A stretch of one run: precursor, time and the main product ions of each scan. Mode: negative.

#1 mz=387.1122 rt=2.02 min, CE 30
135.0444 100

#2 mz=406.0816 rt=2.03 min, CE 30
180.0376 100
150.0648 90
136.0484 72

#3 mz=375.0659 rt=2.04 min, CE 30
177.0184 100
201.0139 27

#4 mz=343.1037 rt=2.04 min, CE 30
165.0179 100

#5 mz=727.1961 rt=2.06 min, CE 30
175.0252 100

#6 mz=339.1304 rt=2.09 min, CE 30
177.0186 100
133.0296 10

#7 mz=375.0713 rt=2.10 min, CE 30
177.0193 100

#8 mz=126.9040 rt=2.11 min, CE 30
126.9048 100

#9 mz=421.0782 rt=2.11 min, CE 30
201.0176 100
179.0343 73
375.0710 27

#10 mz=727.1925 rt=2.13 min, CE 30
199.0255 100

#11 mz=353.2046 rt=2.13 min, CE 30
135.0446 100
191.0563 58
173.0456 54
179.0350 26
137.0227 8
161.0222 7
127.0407 6
111.0101 6
134.0362 5

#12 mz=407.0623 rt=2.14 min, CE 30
177.0193 100

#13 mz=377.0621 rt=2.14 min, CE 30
177.0189 100
179.0326 87
135.0427 25

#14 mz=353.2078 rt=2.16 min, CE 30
135.0446 100
191.0560 56
173.0446 50
179.0350 27
134.0366 8
111.0437 6
137.0254 5
161.0224 5
171.0295 4

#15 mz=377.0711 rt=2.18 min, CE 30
135.0447 100
177.0175 90

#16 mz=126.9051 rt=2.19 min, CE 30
126.9031 100

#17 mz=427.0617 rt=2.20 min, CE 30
135.0447 100
179.0344 61

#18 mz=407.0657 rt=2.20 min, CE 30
177.0194 100
241.0037 35
144.0039 17

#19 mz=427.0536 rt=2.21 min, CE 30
135.0459 100
179.0353 55

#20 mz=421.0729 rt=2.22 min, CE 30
201.0175 100
179.0361 70
375.0672 40
135.0451 31

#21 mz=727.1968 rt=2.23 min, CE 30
175.0250 100
127.0390 44

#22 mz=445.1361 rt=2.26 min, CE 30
161.0243 100

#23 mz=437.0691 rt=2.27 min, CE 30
391.0635 100
201.0163 35
179.0357 31
242.9341 26

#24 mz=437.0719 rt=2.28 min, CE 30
391.0692 100
201.0166 51
179.0359 32

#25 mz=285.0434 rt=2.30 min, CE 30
119.0512 100

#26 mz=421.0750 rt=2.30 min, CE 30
201.0170 100

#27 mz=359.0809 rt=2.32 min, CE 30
135.0455 100

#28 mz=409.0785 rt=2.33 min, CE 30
135.0448 100
201.0172 73
178.0271 58

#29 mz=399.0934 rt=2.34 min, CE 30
135.0450 100

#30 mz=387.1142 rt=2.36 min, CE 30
135.0449 100

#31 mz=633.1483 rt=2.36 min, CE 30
633.1566 100
241.0004 77

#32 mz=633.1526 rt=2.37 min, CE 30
633.1498 100
241.0061 47
207.8563 18

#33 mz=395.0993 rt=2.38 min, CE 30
233.0679 100

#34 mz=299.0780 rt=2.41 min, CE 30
126.9052 100

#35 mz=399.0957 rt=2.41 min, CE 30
135.0455 100

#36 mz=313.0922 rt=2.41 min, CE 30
151.0383 100

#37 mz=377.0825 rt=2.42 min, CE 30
135.0459 100

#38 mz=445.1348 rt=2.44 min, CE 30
161.0228 100

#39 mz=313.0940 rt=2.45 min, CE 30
151.0403 100

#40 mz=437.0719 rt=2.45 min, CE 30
391.0632 100
179.0359 44
201.0182 41

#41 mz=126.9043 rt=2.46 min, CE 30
126.9041 100

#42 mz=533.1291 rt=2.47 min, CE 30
191.0574 100
271.1019 49
190.8127 16

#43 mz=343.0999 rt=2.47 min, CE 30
134.0429 100

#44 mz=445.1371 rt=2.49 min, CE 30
161.0238 100

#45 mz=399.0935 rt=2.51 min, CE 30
135.0452 100

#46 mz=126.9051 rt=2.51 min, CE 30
126.9043 100

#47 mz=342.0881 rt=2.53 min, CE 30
134.0464 100

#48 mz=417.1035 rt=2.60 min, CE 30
152.0095 100

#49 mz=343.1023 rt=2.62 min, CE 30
224.2254 100

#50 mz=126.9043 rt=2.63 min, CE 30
126.9040 100

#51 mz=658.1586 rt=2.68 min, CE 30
160.9077 100

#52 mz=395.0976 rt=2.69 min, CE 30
233.0677 100

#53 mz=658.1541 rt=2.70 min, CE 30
191.0568 100

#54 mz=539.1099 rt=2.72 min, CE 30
104.7719 100

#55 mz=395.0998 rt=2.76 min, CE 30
125.3300 100

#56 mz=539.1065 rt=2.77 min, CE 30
241.0016 100

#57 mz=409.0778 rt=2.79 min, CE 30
201.0164 100
179.0310 32

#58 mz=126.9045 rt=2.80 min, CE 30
126.9051 100

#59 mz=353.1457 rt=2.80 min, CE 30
191.0566 100
135.0451 59

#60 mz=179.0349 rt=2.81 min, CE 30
134.0358 100

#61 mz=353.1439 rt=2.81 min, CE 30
191.0552 100
135.0452 28
133.0274 13

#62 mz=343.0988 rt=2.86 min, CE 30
181.0477 100
137.0610 94

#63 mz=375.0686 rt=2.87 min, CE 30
179.0334 100

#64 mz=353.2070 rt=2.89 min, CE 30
191.0561 100
135.0449 9
173.0442 7
127.0392 4
161.0240 3
179.0347 3
191.1455 2

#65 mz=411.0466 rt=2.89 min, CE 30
191.0564 100
201.0175 45

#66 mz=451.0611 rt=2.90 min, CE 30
191.0563 100
173.0433 33

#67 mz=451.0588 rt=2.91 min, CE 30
191.0557 100
391.0418 7

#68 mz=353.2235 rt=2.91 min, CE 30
191.0559 100
135.0447 10
173.0453 6
127.0396 4
179.0345 3
161.0235 3
191.1394 3
191.1487 2

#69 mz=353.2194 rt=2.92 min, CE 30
191.0560 100
135.0448 8
173.0451 6
127.0394 4
179.0346 3
191.1403 3
191.1492 2

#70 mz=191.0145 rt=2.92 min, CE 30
191.0567 100

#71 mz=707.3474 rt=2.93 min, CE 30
191.0560 100
353.0880 44
173.0451 14
179.0353 11
191.1405 3

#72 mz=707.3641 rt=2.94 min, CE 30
191.0558 100
353.0881 37
173.0450 16
179.0347 10
191.1359 3

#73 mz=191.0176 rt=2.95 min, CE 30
127.0398 100
109.0266 71

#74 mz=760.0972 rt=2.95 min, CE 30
407.0039 100
598.0654 95
760.0869 80
553.0615 57
408.0165 49

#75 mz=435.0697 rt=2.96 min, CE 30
191.0561 100
173.0447 8

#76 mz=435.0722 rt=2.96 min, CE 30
191.0560 100
173.0459 10

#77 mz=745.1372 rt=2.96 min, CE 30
391.0443 100
375.0721 13
375.6977 8

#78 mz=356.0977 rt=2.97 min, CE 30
193.0618 100
191.0573 49
192.0611 46

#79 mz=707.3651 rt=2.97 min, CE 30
191.0558 100
353.0878 42
173.0450 18
179.0344 12
191.1392 3
135.0445 2

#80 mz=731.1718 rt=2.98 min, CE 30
376.0742 100
377.0741 99
375.0690 85
376.9605 12

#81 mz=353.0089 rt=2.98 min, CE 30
191.0558 100
135.0446 12
173.0452 8
179.0346 4
127.0394 3
161.0244 2

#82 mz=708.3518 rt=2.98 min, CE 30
191.0559 100
354.0911 29
192.0591 28
353.0879 27
173.0451 15
179.0345 10
174.0482 6
180.0381 3
191.1289 2

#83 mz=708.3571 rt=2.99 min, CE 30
191.0557 100
354.0913 29
192.0594 29
353.0884 29
173.0451 17
179.0344 12
180.0381 5
174.0487 4
191.1355 3

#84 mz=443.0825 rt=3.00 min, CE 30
191.0570 100
375.0706 53
179.0340 52

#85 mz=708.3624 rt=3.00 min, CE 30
191.0559 100
354.0915 25
192.0590 25
353.0880 25
173.0449 15
179.0345 10
174.0481 4
180.0379 4

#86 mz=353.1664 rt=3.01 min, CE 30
191.0559 100
135.0447 13
173.0452 8
179.0346 4
127.0394 4
161.0243 2

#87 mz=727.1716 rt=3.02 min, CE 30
191.0560 100
353.0884 56
375.0732 17

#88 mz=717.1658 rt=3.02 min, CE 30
375.0696 100

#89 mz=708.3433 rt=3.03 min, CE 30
191.0558 100
353.0879 30
354.0916 29
192.0594 29
173.0453 19
179.0347 12
180.0379 5
174.0478 5
191.1492 3
191.1329 3

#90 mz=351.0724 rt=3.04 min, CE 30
133.0296 100

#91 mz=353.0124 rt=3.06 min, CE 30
191.0559 100
135.0447 13
173.0454 8
179.0345 4
127.0398 4
161.0235 2

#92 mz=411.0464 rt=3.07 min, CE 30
375.0692 100
191.0581 83
179.0342 51
201.0190 36
135.0453 35

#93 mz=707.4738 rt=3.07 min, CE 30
191.0559 100
353.0882 43
173.0452 18
179.0345 12
191.1392 3
353.2036 2
191.1494 2

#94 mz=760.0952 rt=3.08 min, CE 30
598.0638 100
407.0067 84
760.0961 82
408.0165 74
425.0212 30
553.0693 26
346.0138 18
362.0087 15
401.8210 8

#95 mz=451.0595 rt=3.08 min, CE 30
191.0558 100
173.0438 6

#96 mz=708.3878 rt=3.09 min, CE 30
191.0559 100
192.0595 27
353.0876 25
354.0913 24
173.0452 16
179.0345 11
174.0487 5
180.0383 5
191.1347 2

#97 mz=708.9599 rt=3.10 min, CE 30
191.0560 100
192.0595 38
355.0936 27
354.0912 23
353.0867 21
193.0608 21
173.0447 14
179.0356 12
174.0491 5
175.0480 4

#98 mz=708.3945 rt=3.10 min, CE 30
191.0559 100
192.0595 27
354.0910 25
353.0878 24
173.0451 17
179.0348 10
180.0386 5
174.0489 4
191.1452 4

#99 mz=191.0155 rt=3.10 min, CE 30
109.0280 100
108.0195 62
127.0402 62

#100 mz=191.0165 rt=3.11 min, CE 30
109.0292 100
127.0411 70
108.0218 32

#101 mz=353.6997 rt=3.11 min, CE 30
191.0559 100
192.0593 84
136.0481 13
135.0444 12
173.0450 8
174.0487 6
180.0380 4
179.0345 4
127.0389 3
128.0428 3

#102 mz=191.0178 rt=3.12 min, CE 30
109.0297 100
108.0202 73
127.0387 60
111.0085 36
111.0440 33

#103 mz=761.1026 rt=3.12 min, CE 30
407.0088 100
599.0659 23
408.0125 22
761.1021 14
362.0114 9
628.1198 6

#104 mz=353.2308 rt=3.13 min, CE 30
191.0559 100
135.0447 13
173.0451 8
179.0347 4
127.0396 4
161.0243 2

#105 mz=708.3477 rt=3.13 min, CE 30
191.0560 100
353.0880 29
192.0594 28
354.0916 28
173.0453 15
179.0348 11
174.0486 5
180.0380 5
191.1416 4

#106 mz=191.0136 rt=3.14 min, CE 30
109.0287 100
108.0211 90
127.0395 85
101.0242 48

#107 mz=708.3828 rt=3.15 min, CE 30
191.0559 100
192.0594 28
354.0911 26
353.0880 25
173.0448 16
179.0347 10
174.0489 5
180.0386 4

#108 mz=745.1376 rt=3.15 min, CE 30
391.0441 100
375.0682 11
373.2078 4

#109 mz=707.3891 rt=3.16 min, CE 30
191.0558 100
353.0879 38
173.0452 16
179.0347 11
135.0447 2
191.1541 2

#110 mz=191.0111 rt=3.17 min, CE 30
109.0289 100
108.0221 33

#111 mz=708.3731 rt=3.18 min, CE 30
191.0559 100
192.0592 31
354.0911 29
353.0884 24
173.0452 18
179.0348 12
180.0380 5
174.0482 5
191.1418 5
135.0446 2

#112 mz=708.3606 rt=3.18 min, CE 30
191.0559 100
192.0593 31
353.0875 30
354.0917 30
173.0452 21
179.0345 13
180.0381 6
174.0487 5
191.1363 3
191.1502 3

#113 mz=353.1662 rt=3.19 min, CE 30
191.0559 100
135.0448 16
173.0453 10
179.0345 5
127.0398 4
111.0448 2
161.0241 2

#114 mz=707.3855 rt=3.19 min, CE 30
191.0559 100
353.0881 44
173.0452 22
179.0347 14
135.0447 2

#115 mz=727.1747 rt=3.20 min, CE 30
191.0561 100
353.0874 34
375.0685 8
565.1155 5

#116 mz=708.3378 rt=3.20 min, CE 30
191.0559 100
353.0879 32
354.0914 32
192.0594 29
173.0452 22
179.0347 14
174.0488 6
180.0378 5
191.1399 3

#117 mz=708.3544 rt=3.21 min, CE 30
191.0559 100
192.0593 31
354.0916 30
353.0881 27
173.0450 21
179.0351 13
180.0383 6
174.0486 5
191.1483 2
135.0449 2

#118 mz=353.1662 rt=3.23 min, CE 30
191.0559 100
135.0447 17
173.0453 10
179.0348 5
127.0397 4
111.0448 2

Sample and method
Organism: Ipomoea batatas
Acquired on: Shimadzu LCMS-9030
Study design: Leaf metabolite profiles of four sweet potato cultivars grown in a randomized block trial in South Africa were compared by untargeted LC-MS. The aim was to find biochemical differences between cultivars.
This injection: strain: Jane; extract: 80% methanol; method: reversed-phase C18, negative mode, Shimadzu LCMS-9030 qTOF; material: leaves
Study: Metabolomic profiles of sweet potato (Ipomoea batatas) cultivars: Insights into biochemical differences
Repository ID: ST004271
